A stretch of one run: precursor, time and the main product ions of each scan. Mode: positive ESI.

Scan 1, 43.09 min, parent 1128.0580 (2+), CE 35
15-50%: 1999.952; 1979.950; 1790.863; 1632.746; 1518.833; 1504.714; 1038.142; 1037.542; 738.406
50-100%: 1975.422; 1878.930; 1877.829; 1517.683; 1028.788

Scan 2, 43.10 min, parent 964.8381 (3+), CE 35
4-15%: 1146.883; 814.917; 389.286
15-50%: 1914.102; 1374.585; 1373.817; 1244.372; 1243.584; 1235.030; 1196.810; 1196.021
50-100%: 1317.094; 1253.310; 1252.596

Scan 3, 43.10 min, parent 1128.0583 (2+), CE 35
15-50%: 1980.261; 1969.719; 1859.920; 1790.791; 1632.877; 1504.764; 1418.611; 1037.654; 1028.533; 1019.677; 930.477
50-100%: 1986.222; 1877.854; 1517.747

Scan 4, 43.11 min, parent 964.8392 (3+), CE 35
4-15%: 1972.542; 1906.845; 1187.077; 1159.717; 1146.628; 867.538; 389.220
15-50%: 1911.818; 1373.970; 1244.207; 1243.535; 1196.279
50-100%: 1316.852; 1252.841

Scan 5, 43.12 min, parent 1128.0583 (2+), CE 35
15-50%: 1879.918; 1791.938; 1790.874; 1633.826; 1504.697; 1110.219; 1038.239; 378.171
50-100%: 1878.884; 1877.904; 1518.643; 1517.740; 1505.771; 1028.867

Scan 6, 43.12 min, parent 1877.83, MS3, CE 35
0-4%: 1717.454
4-15%: 1875.154; 1862.807; 1859.552; 1854.782; 1805.423; 1789.545; 1782.839; 1434.554
15-50%: 1790.514; 1760.041; 1748.261
50-100%: 1846.431; 1835.209

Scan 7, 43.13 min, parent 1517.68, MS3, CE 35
4-15%: 913.922; 740.224; 720.968; 568.579
15-50%: 1481.817; 956.642; 767.812; 440.349
50-100%: 567.554

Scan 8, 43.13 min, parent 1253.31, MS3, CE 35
4-15%: 1230.123; 1108.960; 1075.718; 1040.524; 767.644; 557.424
15-50%: 1207.622; 1186.219; 1146.058; 1080.024; 1058.714; 1018.586
50-100%: 1235.335; 1234.676

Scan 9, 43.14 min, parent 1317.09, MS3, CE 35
4-15%: 1290.306; 1131.699; 1113.740; 1022.460; 1000.496; 700.520
15-50%: 1260.774; 1244.018; 1102.103; 973.212; 703.099
50-100%: 1252.727

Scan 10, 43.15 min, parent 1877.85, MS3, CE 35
0-4%: 1851.321; 1821.383; 1809.552; 1080.980; 579.807
4-15%: 1867.934; 1865.563; 1765.195; 1750.173; 1747.866; 1657.663
15-50%: 1831.190; 1824.241
50-100%: 1834.025

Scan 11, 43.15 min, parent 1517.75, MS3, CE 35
15-50%: 1478.739; 1445.593; 1021.398; 946.617; 912.612; 861.377; 427.701
50-100%: 1499.526; 1282.345; 1166.368; 942.311; 875.622; 767.819; 593.028

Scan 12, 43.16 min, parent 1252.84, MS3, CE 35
15-50%: 1226.002; 1172.715; 1151.971; 1113.829; 1098.562; 937.915; 886.300; 882.737; 557.637; 406.485
50-100%: 1234.786; 1177.720; 1153.609; 1145.662

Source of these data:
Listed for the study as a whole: food metagenome, blank sample
Mass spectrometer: LTQ-FT (Thermo Fisher Scientific)
Sample: organism: food metagenome; food: Pork sausage Vienna
Project: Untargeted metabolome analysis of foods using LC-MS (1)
